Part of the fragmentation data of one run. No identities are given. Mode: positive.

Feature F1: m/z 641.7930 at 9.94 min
peaks <- data.frame(mz = c(639.418, 623.400, 563.378, 526.346, 505.338, 497.825, 497.326, 496.326, 468.302, 467.308, 449.277, 447.294, 439.784, 439.279, 438.288, 410.760, 410.261, 409.770, 409.268, 391.234, 389.255, 381.742, 381.237, 380.249, 371.243, 352.219, 351.228, 333.192, 331.213, 313.201, 233.178, 177.115, 175.137, 157.126, 117.096, 115.079),
  abundance = c(353, 315, 373, 274, 577, 269, 426, 274, 686, 282, 310, 1000, 308, 584, 528, 323, 620, 303, 491, 476, 869, 257, 327, 524, 321, 314, 287, 350, 260, 375, 300, 267, 580, 264, 966, 324))

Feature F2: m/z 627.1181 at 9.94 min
peaks <- data.frame(mz = c(624.746, 624.412, 624.076, 621.416, 563.376, 533.351, 505.336, 504.327, 475.813, 475.312, 467.309, 463.288, 447.294, 446.289, 438.795, 438.291, 417.770, 417.268, 409.271, 405.249, 389.253, 388.246, 380.247, 371.243, 359.225, 351.227, 347.206, 331.212, 313.202, 233.178, 175.137, 157.126, 133.090, 117.095, 115.080, 99.085),
  abundance = c(287, 352, 433, 370, 309, 363, 539, 407, 344, 438, 315, 356, 846, 678, 320, 442, 278, 569, 494, 402, 847, 568, 368, 295, 341, 344, 360, 322, 387, 336, 637, 387, 459, 1000, 346, 343))

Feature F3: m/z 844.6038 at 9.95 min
peaks <- data.frame(mz = c(842.913, 842.582, 842.248, 841.914, 841.578, 795.546, 790.864, 790.530, 790.196, 737.502, 680.461, 679.459, 622.425, 621.417, 563.377, 505.335, 447.294, 389.253, 233.179, 186.129, 175.138, 157.127, 157.107, 117.095),
  abundance = c(791, 1000, 886, 567, 384, 232, 271, 387, 374, 325, 171, 366, 158, 359, 500, 416, 463, 350, 194, 318, 299, 165, 177, 411))

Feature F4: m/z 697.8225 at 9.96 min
peaks <- data.frame(mz = c(696.222, 695.971, 695.733, 695.457, 695.138, 679.460, 651.429, 643.763, 535.344, 505.337, 463.291, 447.295, 446.288, 439.280, 424.275, 419.262, 417.270, 410.260, 395.255, 391.234, 388.247, 361.224, 233.178, 177.116, 175.137, 157.125, 133.090, 117.096, 115.079, 108.091, 99.086, 89.065, 87.049),
  abundance = c(998, 666, 274, 448, 206, 238, 205, 198, 239, 204, 240, 369, 217, 259, 242, 264, 196, 199, 220, 209, 249, 206, 293, 307, 517, 308, 363, 1000, 464, 296, 484, 225, 340))

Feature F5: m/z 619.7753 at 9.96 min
peaks <- data.frame(mz = c(579.372, 563.376, 558.019, 540.008, 521.333, 505.337, 477.990, 463.291, 453.297, 447.295, 424.277, 419.263, 405.248, 389.253, 347.207, 331.212, 313.200, 233.179, 186.129, 175.137, 166.132, 157.127, 137.111, 117.096, 115.081, 108.090, 99.086, 87.049),
  abundance = c(233, 550, 267, 661, 195, 598, 252, 366, 199, 688, 268, 259, 424, 887, 356, 236, 235, 385, 242, 821, 211, 454, 346, 1000, 329, 655, 514, 489))

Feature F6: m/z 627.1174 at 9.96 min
peaks <- data.frame(mz = c(621.421, 563.374, 533.350, 521.333, 505.338, 504.329, 503.322, 475.810, 475.309, 467.310, 463.290, 447.295, 446.793, 446.290, 445.282, 438.792, 438.291, 417.769, 417.269, 409.771, 409.272, 405.250, 389.253, 388.245, 380.248, 371.243, 359.226, 351.229, 347.208, 313.201, 233.179, 175.137, 157.126, 133.090, 117.096, 115.081),
  abundance = c(338, 285, 341, 252, 618, 499, 280, 306, 733, 305, 390, 1000, 345, 525, 251, 255, 675, 384, 557, 246, 498, 600, 852, 493, 476, 301, 405, 321, 375, 463, 408, 672, 331, 266, 878, 320))

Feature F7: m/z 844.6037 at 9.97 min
peaks <- data.frame(mz = c(842.914, 842.583, 842.249, 841.922, 841.584, 795.542, 791.199, 790.862, 790.529, 790.190, 737.505, 679.458, 622.421, 621.418, 563.378, 505.338, 447.296, 389.250, 233.178, 186.128, 175.137, 157.126, 117.095, 115.080),
  abundance = c(622, 1000, 750, 542, 439, 245, 227, 436, 598, 418, 311, 331, 162, 368, 415, 409, 511, 282, 241, 270, 349, 226, 429, 163))

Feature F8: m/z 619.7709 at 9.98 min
peaks <- data.frame(mz = c(593.389, 563.377, 540.009, 521.332, 505.338, 477.990, 477.308, 463.290, 448.300, 447.295, 429.287, 419.262, 405.249, 389.253, 371.245, 361.222, 347.208, 331.211, 313.202, 233.179, 186.128, 175.137, 166.132, 157.126, 117.096, 115.080, 108.091, 99.084, 87.049),
  abundance = c(361, 715, 955, 339, 815, 348, 404, 399, 313, 1000, 340, 403, 516, 827, 345, 338, 378, 323, 322, 368, 339, 892, 350, 471, 986, 431, 571, 420, 427))

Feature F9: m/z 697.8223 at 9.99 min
peaks <- data.frame(mz = c(696.222, 695.969, 695.729, 695.466, 679.461, 639.390, 621.418, 581.356, 563.378, 523.308, 505.337, 461.295, 447.293, 433.280, 389.257, 233.179, 175.137, 157.127, 137.112, 133.090, 117.096, 115.080, 108.091, 99.085, 89.064, 87.050),
  abundance = c(927, 860, 268, 528, 438, 351, 407, 342, 414, 330, 420, 291, 565, 286, 572, 460, 715, 591, 276, 543, 1000, 585, 507, 604, 417, 446))

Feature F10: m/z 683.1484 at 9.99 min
peaks <- data.frame(mz = c(681.447, 680.445, 679.950, 679.699, 679.451, 663.443, 621.426, 563.377, 535.349, 505.338, 475.307, 463.288, 453.299, 447.292, 446.287, 424.274, 421.245, 419.261, 389.255, 347.208, 233.179, 175.137, 166.133, 157.127, 133.091, 117.095, 115.080, 108.092, 99.085, 89.066, 87.049),
  abundance = c(300, 339, 400, 682, 794, 278, 299, 302, 281, 615, 280, 284, 280, 409, 316, 304, 297, 361, 483, 287, 482, 929, 309, 572, 522, 1000, 420, 407, 427, 476, 460))

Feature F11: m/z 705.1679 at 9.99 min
peaks <- data.frame(mz = c(703.131, 702.796, 702.465, 702.128, 697.437, 683.797, 683.465, 683.126, 682.793, 679.463, 649.108, 648.773, 621.417, 592.387, 563.375, 534.341, 505.328, 476.799, 476.300, 447.290, 438.290, 418.761, 418.258, 409.269, 407.226, 389.247, 360.214, 349.186, 313.201, 233.179, 175.137, 157.126, 157.111, 133.091, 117.096, 115.081),
  abundance = c(421, 537, 353, 453, 361, 376, 602, 952, 795, 363, 389, 288, 405, 323, 570, 440, 1000, 311, 603, 908, 317, 328, 542, 404, 369, 993, 348, 365, 347, 385, 742, 450, 296, 519, 928, 361))

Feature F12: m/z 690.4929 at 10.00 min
peaks <- data.frame(mz = c(688.790, 688.461, 688.122, 687.789, 687.455, 679.465, 634.760, 634.428, 634.096, 621.422, 541.347, 512.325, 505.339, 483.310, 454.789, 454.288, 447.295, 438.290, 433.280, 425.268, 421.243, 403.256, 396.245, 389.253, 367.224, 363.202, 233.179, 177.117, 175.137, 157.126, 133.090, 117.096, 115.080, 99.086, 89.065, 87.049),
  abundance = c(321, 386, 638, 543, 727, 303, 393, 694, 470, 305, 349, 397, 371, 467, 318, 320, 490, 307, 375, 321, 306, 294, 310, 452, 336, 323, 381, 333, 738, 283, 491, 1000, 441, 335, 297, 304))

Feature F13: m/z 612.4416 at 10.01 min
peaks <- data.frame(mz = c(609.904, 609.651, 609.399, 563.378, 540.357, 511.337, 505.337, 496.331, 482.821, 482.317, 477.305, 467.310, 453.799, 453.296, 447.296, 438.290, 433.282, 431.283, 424.776, 424.277, 419.264, 409.771, 409.271, 395.754, 395.254, 389.252, 380.249, 371.245, 366.233, 361.221, 331.213, 186.129, 175.137, 157.125, 117.095, 115.080),
  abundance = c(417, 461, 774, 297, 287, 426, 605, 308, 304, 622, 363, 273, 320, 709, 1000, 391, 356, 268, 272, 830, 596, 281, 543, 332, 662, 732, 451, 316, 407, 480, 352, 346, 543, 303, 674, 292))

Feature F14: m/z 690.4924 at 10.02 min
peaks <- data.frame(mz = c(688.453, 688.119, 687.785, 687.453, 679.462, 668.451, 653.408, 634.093, 570.372, 563.382, 541.349, 512.326, 505.336, 483.809, 483.306, 467.310, 454.287, 447.294, 425.266, 421.244, 409.269, 396.243, 389.253, 380.249, 367.222, 363.202, 313.202, 305.161, 233.179, 177.116, 175.137, 157.125, 133.090, 117.096, 115.080, 99.085),
  abundance = c(481, 451, 403, 488, 395, 402, 376, 391, 368, 456, 430, 467, 778, 371, 596, 407, 684, 792, 757, 433, 450, 603, 713, 378, 453, 485, 442, 388, 494, 422, 862, 402, 531, 1000, 404, 514))

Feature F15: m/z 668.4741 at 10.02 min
peaks <- data.frame(mz = c(665.435, 651.432, 649.103, 648.768, 621.419, 563.375, 505.336, 493.299, 477.307, 449.274, 447.296, 435.260, 433.278, 419.261, 405.247, 391.233, 389.252, 361.221, 233.177, 177.116, 175.137, 157.126, 137.111, 133.090, 117.095, 115.080, 108.091, 99.085, 89.064, 87.050),
  abundance = c(307, 428, 273, 302, 230, 268, 515, 220, 232, 233, 387, 321, 266, 324, 309, 271, 420, 321, 440, 243, 566, 628, 286, 408, 1000, 456, 560, 325, 274, 357))

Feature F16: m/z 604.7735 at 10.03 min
peaks <- data.frame(mz = c(593.389, 563.377, 506.340, 505.337, 477.301, 448.300, 447.293, 433.277, 431.284, 429.284, 419.266, 390.252, 389.254, 375.237, 361.221, 331.211, 313.202, 233.178, 195.152, 175.138, 166.132, 157.126, 137.111, 117.096, 115.081, 108.091, 99.085, 87.049),
  abundance = c(167, 310, 144, 460, 231, 239, 573, 225, 154, 199, 237, 145, 479, 222, 223, 247, 293, 427, 156, 726, 236, 427, 402, 1000, 497, 845, 294, 520))

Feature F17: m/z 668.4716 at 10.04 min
peaks <- data.frame(mz = c(665.444, 651.434, 621.416, 609.384, 593.385, 563.379, 551.342, 535.345, 505.336, 493.302, 477.306, 453.297, 447.293, 435.260, 433.279, 419.264, 405.250, 395.253, 389.256, 377.218, 375.239, 371.245, 313.201, 233.176, 175.137, 157.127, 137.110, 133.090, 117.096, 115.080, 108.090, 99.085, 89.065, 87.050),
  abundance = c(301, 267, 343, 305, 249, 385, 248, 252, 568, 260, 254, 260, 502, 437, 272, 473, 280, 243, 503, 323, 243, 287, 264, 478, 706, 497, 336, 361, 1000, 707, 602, 371, 350, 511))

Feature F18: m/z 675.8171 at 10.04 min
peaks <- data.frame(mz = c(674.207, 673.958, 673.782, 673.449, 673.110, 672.779, 621.418, 563.375, 519.333, 505.336, 497.326, 490.313, 489.319, 461.294, 447.293, 439.285, 438.292, 433.277, 432.273, 410.262, 409.270, 403.252, 389.253, 380.250, 377.217, 374.230, 233.178, 175.136, 157.127, 151.090, 133.090, 117.096, 115.080, 99.085, 89.065, 87.049),
  abundance = c(1000, 775, 302, 441, 343, 287, 239, 194, 237, 304, 200, 308, 188, 476, 458, 204, 246, 186, 459, 198, 288, 319, 412, 234, 250, 313, 219, 445, 269, 245, 245, 570, 325, 239, 196, 207))

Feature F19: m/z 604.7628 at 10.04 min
peaks <- data.frame(mz = c(564.377, 563.376, 549.362, 518.346, 505.336, 491.321, 477.306, 447.298, 433.277, 431.282, 419.265, 389.253, 375.237, 361.222, 313.206, 233.179, 186.128, 175.137, 166.134, 157.126, 117.096, 115.080, 108.090, 99.085, 87.049, 81.036),
  abundance = c(174, 514, 196, 171, 579, 214, 329, 658, 264, 188, 244, 499, 180, 268, 210, 326, 195, 784, 215, 440, 1000, 309, 563, 450, 354, 185))

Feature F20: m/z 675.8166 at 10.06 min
peaks <- data.frame(mz = c(674.207, 673.956, 673.449, 563.374, 548.355, 519.333, 505.336, 491.319, 490.314, 467.311, 461.794, 461.295, 447.295, 438.286, 435.257, 433.279, 432.776, 432.273, 431.281, 409.269, 403.252, 389.251, 380.249, 377.215, 374.231, 371.244, 345.209, 331.212, 313.203, 233.178, 175.137, 157.125, 133.090, 117.095, 115.081, 99.084),
  abundance = c(1000, 741, 319, 280, 338, 367, 422, 247, 484, 262, 234, 544, 628, 372, 340, 276, 270, 577, 257, 459, 417, 563, 366, 256, 357, 232, 235, 259, 329, 269, 384, 304, 331, 819, 284, 272))

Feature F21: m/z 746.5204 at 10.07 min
peaks <- data.frame(mz = c(744.497, 744.256, 744.003, 743.753, 743.507, 743.009, 739.482, 737.499, 697.802, 697.476, 692.799, 692.455, 692.126, 681.445, 679.463, 668.452, 621.414, 563.378, 505.334, 468.304, 461.292, 447.295, 389.255, 233.177, 186.127, 177.118, 175.137, 166.135, 157.125, 137.111, 133.090, 117.095, 115.080, 108.091, 99.086, 87.049),
  abundance = c(262, 217, 518, 581, 636, 227, 294, 312, 250, 320, 220, 238, 280, 215, 242, 250, 205, 239, 444, 231, 285, 405, 256, 521, 216, 237, 797, 253, 555, 353, 447, 1000, 485, 550, 438, 419))

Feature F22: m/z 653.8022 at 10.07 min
peaks <- data.frame(mz = c(652.190, 651.427, 621.414, 565.353, 563.378, 549.358, 507.318, 505.333, 491.321, 449.279, 447.295, 446.288, 419.262, 405.248, 391.234, 389.255, 375.235, 361.222, 331.215, 233.176, 186.129, 175.138, 166.132, 157.127, 137.110, 133.090, 117.096, 115.080, 108.090, 99.085, 87.049),
  abundance = c(409, 297, 347, 289, 513, 262, 318, 538, 259, 492, 773, 255, 312, 398, 399, 672, 245, 315, 299, 508, 288, 896, 314, 889, 341, 288, 1000, 525, 696, 529, 611))

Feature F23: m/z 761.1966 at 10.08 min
peaks <- data.frame(mz = c(746.167, 738.506, 737.500, 679.463, 621.420, 583.896, 583.393, 563.377, 554.875, 554.373, 526.354, 525.856, 525.355, 505.331, 497.335, 496.836, 496.328, 467.818, 467.313, 447.292, 438.794, 438.289, 409.771, 409.270, 389.253, 380.250, 371.245, 351.227, 313.200, 233.179, 186.128, 175.137, 157.125, 117.096, 115.080, 99.085),
  abundance = c(343, 299, 476, 657, 529, 377, 391, 534, 591, 381, 301, 529, 606, 473, 386, 736, 564, 780, 954, 741, 495, 705, 503, 811, 481, 559, 432, 437, 317, 450, 441, 639, 329, 1000, 353, 525))

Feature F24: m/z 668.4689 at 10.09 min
peaks <- data.frame(mz = c(621.420, 563.379, 551.341, 505.336, 497.320, 468.302, 449.275, 447.293, 439.280, 438.287, 409.267, 391.232, 389.253, 377.217, 233.179, 175.136, 157.125, 133.091, 117.096, 115.079, 108.091, 99.085, 87.049),
  abundance = c(536, 448, 367, 770, 354, 441, 342, 1000, 334, 368, 319, 359, 739, 343, 340, 594, 611, 317, 948, 407, 383, 346, 498))

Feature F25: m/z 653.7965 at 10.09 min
peaks <- data.frame(mz = c(652.201, 651.940, 651.434, 637.418, 621.420, 563.378, 549.358, 507.318, 505.336, 475.308, 449.274, 447.294, 417.267, 405.250, 391.233, 389.252, 371.242, 347.207, 331.212, 313.202, 233.180, 186.128, 175.137, 166.132, 157.126, 137.110, 133.090, 117.095, 115.080, 108.091, 99.086, 87.050),
  abundance = c(260, 216, 226, 220, 374, 603, 220, 323, 565, 244, 272, 654, 293, 328, 431, 598, 286, 235, 251, 248, 444, 216, 628, 225, 501, 300, 295, 1000, 505, 702, 381, 515))

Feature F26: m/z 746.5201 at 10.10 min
peaks <- data.frame(mz = c(744.849, 744.251, 744.001, 743.752, 743.501, 743.254, 741.463, 737.500, 731.828, 731.497, 692.458, 679.467, 621.420, 563.378, 512.337, 505.332, 454.286, 447.293, 425.264, 417.266, 389.248, 233.179, 177.120, 175.136, 166.132, 157.126, 137.112, 133.091, 117.096, 115.080, 108.090, 99.084, 87.049),
  abundance = c(199, 193, 262, 328, 444, 191, 199, 322, 200, 312, 268, 283, 397, 343, 193, 348, 191, 317, 226, 205, 316, 438, 239, 567, 214, 509, 263, 283, 1000, 377, 429, 379, 389))

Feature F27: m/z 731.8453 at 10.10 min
peaks <- data.frame(mz = c(712.474, 683.133, 682.791, 678.114, 677.780, 677.446, 519.330, 493.303, 475.310, 463.290, 461.290, 449.274, 447.292, 439.276, 432.273, 419.259, 405.246, 395.252, 391.233, 381.238, 177.118, 175.136, 157.126, 133.090, 117.096, 115.080, 99.085, 87.049),
  abundance = c(443, 548, 387, 429, 589, 518, 402, 377, 393, 397, 498, 350, 416, 428, 363, 470, 463, 370, 385, 371, 353, 833, 643, 577, 1000, 597, 571, 636))

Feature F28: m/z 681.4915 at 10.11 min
peaks <- data.frame(mz = c(679.457, 679.190, 679.124, 678.788, 678.452, 678.119, 677.783, 677.447, 667.426, 653.772, 621.419, 563.377, 548.357, 505.336, 490.316, 467.309, 461.294, 447.294, 438.290, 432.271, 409.263, 389.253, 380.247, 374.230, 331.212, 233.177, 175.137, 133.090, 117.096),
  abundance = c(132, 54, 80, 305, 737, 1000, 645, 67, 58, 50, 90, 88, 46, 108, 48, 48, 54, 121, 56, 59, 46, 108, 56, 46, 48, 46, 124, 48, 114))

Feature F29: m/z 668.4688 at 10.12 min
peaks <- data.frame(mz = c(623.404, 621.422, 563.379, 526.347, 505.337, 497.321, 468.302, 449.277, 447.296, 439.282, 438.288, 409.271, 391.234, 389.253, 371.243, 233.179, 175.138, 157.127, 117.096, 115.080),
  abundance = c(374, 639, 681, 408, 649, 489, 511, 431, 909, 505, 442, 457, 363, 796, 404, 404, 513, 470, 1000, 473))

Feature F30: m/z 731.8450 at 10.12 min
peaks <- data.frame(mz = c(725.469, 716.815, 683.456, 682.799, 681.438, 677.790, 677.455, 621.416, 535.341, 519.331, 505.333, 490.317, 477.302, 475.307, 468.301, 463.289, 447.286, 439.280, 395.252, 233.180, 186.129, 177.117, 175.138, 157.126, 133.090, 117.096, 115.080, 99.086, 87.049),
  abundance = c(386, 340, 344, 468, 351, 457, 480, 412, 348, 340, 452, 387, 411, 416, 338, 445, 441, 331, 341, 499, 350, 496, 1000, 722, 711, 986, 542, 926, 521))

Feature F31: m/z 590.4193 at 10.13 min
peaks <- data.frame(mz = c(588.560, 587.631, 587.550, 564.381, 563.375, 506.337, 505.337, 447.295, 429.283, 389.254, 331.210, 313.198, 233.177, 175.137, 157.125, 117.096, 108.090, 87.048),
  abundance = c(397, 245, 789, 216, 456, 243, 742, 1000, 245, 719, 332, 273, 334, 414, 381, 842, 547, 274))

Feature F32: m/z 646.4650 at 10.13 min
peaks <- data.frame(mz = c(621.419, 563.376, 533.349, 505.335, 504.331, 503.323, 482.314, 475.809, 475.307, 467.311, 463.290, 460.301, 453.299, 447.295, 446.290, 445.284, 438.792, 438.289, 417.266, 409.775, 409.271, 405.247, 389.254, 388.749, 388.247, 380.250, 359.225, 347.209, 313.201, 233.179, 175.137, 157.127, 133.090, 117.096, 115.081, 99.085),
  abundance = c(311, 382, 390, 521, 546, 313, 339, 351, 687, 399, 387, 356, 359, 1000, 828, 323, 312, 565, 598, 312, 603, 594, 881, 316, 775, 571, 375, 430, 456, 466, 788, 401, 465, 948, 362, 334))

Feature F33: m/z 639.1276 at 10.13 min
peaks <- data.frame(mz = c(637.430, 637.187, 636.939, 635.668, 621.419, 579.368, 564.383, 563.378, 521.330, 506.342, 505.337, 477.307, 463.292, 448.300, 447.294, 429.286, 419.264, 405.248, 389.254, 371.246, 361.221, 347.206, 331.212, 313.203, 233.178, 186.128, 175.137, 166.132, 157.127, 137.111, 133.090, 117.096, 115.079, 108.091, 99.085, 87.048),
  abundance = c(402, 375, 204, 495, 369, 299, 191, 506, 350, 264, 518, 254, 356, 213, 705, 193, 316, 483, 539, 218, 227, 439, 256, 300, 462, 253, 876, 314, 673, 321, 267, 1000, 507, 864, 354, 641))

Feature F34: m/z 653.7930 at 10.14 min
peaks <- data.frame(mz = c(652.191, 651.942, 637.415, 621.419, 579.369, 563.374, 521.328, 505.336, 504.330, 475.308, 463.289, 449.275, 447.293, 446.288, 417.265, 409.269, 405.248, 389.254, 313.201, 175.137, 157.126, 117.095, 115.079, 108.090, 99.085, 87.049),
  abundance = c(466, 394, 407, 645, 348, 634, 331, 718, 409, 409, 327, 360, 775, 417, 355, 329, 361, 779, 330, 616, 394, 1000, 340, 350, 396, 366))

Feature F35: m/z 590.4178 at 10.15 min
peaks <- data.frame(mz = c(588.557, 587.550, 563.377, 505.333, 447.295, 438.292, 389.256, 175.138, 117.095),
  abundance = c(608, 795, 537, 757, 1000, 367, 765, 553, 875))

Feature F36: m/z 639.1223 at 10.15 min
peaks <- data.frame(mz = c(637.417, 635.661, 622.421, 621.420, 563.377, 535.348, 521.332, 505.336, 482.315, 477.305, 463.289, 453.297, 447.295, 429.284, 419.266, 405.247, 389.253, 371.245, 361.222, 347.205, 331.211, 233.178, 186.129, 175.137, 166.133, 157.127, 157.109, 137.112, 117.096, 115.080, 108.089, 99.085, 87.049),
  abundance = c(285, 206, 190, 429, 407, 188, 223, 540, 207, 240, 351, 213, 761, 198, 236, 412, 448, 237, 228, 264, 289, 348, 247, 622, 199, 544, 244, 238, 1000, 426, 531, 327, 383))

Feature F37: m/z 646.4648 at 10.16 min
peaks <- data.frame(mz = c(621.419, 563.380, 533.350, 505.335, 504.833, 504.327, 503.320, 496.335, 475.306, 467.314, 463.291, 447.295, 446.791, 446.287, 438.792, 438.290, 417.770, 417.265, 409.270, 405.248, 389.253, 388.246, 380.249, 359.224, 351.229, 347.206, 331.211, 313.202, 233.178, 186.127, 175.137, 157.126, 133.091, 117.095, 115.080, 99.085),
  abundance = c(386, 436, 355, 623, 319, 604, 328, 377, 646, 429, 472, 995, 375, 1000, 351, 564, 426, 832, 664, 560, 938, 601, 681, 359, 339, 373, 370, 495, 409, 406, 503, 318, 372, 837, 324, 399))

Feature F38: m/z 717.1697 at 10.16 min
peaks <- data.frame(mz = c(695.454, 681.449, 651.429, 621.419, 563.381, 549.358, 511.333, 505.333, 504.326, 482.311, 475.302, 449.274, 447.293, 446.287, 424.270, 419.263, 405.252, 395.248, 391.233, 389.252, 233.178, 177.117, 175.136, 157.127, 133.090, 117.095, 115.080, 108.091, 99.084, 87.049),
  abundance = c(271, 306, 320, 325, 339, 308, 265, 307, 315, 319, 275, 296, 554, 286, 284, 296, 272, 278, 298, 263, 368, 385, 702, 551, 307, 1000, 689, 391, 480, 403))

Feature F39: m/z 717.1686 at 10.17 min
peaks <- data.frame(mz = c(697.438, 679.460, 621.420, 595.378, 563.377, 512.325, 505.336, 454.285, 447.292, 433.279, 405.244, 389.251, 233.177, 175.137, 157.125, 133.089, 117.095, 115.080, 108.091, 99.086, 89.064, 87.049),
  abundance = c(293, 339, 296, 288, 462, 298, 418, 367, 587, 320, 294, 440, 401, 852, 371, 621, 1000, 572, 470, 489, 324, 472))

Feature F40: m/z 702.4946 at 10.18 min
peaks <- data.frame(mz = c(700.469, 699.973, 699.791, 699.475, 698.998, 698.803, 695.452, 679.463, 637.413, 621.419, 563.379, 535.346, 521.332, 505.341, 504.326, 491.320, 477.306, 475.309, 449.275, 447.294, 446.288, 419.262, 405.250, 389.252, 233.178, 175.138, 157.126, 133.091, 117.095, 115.080, 108.090, 99.084, 87.050),
  abundance = c(236, 357, 264, 475, 227, 260, 239, 254, 291, 301, 236, 293, 232, 314, 240, 266, 285, 321, 230, 293, 271, 265, 366, 247, 487, 642, 521, 288, 1000, 464, 420, 347, 508))

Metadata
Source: Mus musculus
Instrument: impact
Study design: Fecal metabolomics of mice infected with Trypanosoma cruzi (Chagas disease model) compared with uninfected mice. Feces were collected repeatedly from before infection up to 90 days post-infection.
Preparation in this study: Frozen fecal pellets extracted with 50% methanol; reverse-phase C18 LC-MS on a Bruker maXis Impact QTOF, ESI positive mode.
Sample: time: day 14 post-infection; treatment: uninfected control; health: healthy; extract: 50% methanol; latitude and longitude as deposited: 32.84 N, 117.26 W; method: LC-MS C18 positive ESI, maXis Impact; material: feces; infection phase: post
Keywords: Chagas, fecal, Trypanosoma cruzi
MassIVE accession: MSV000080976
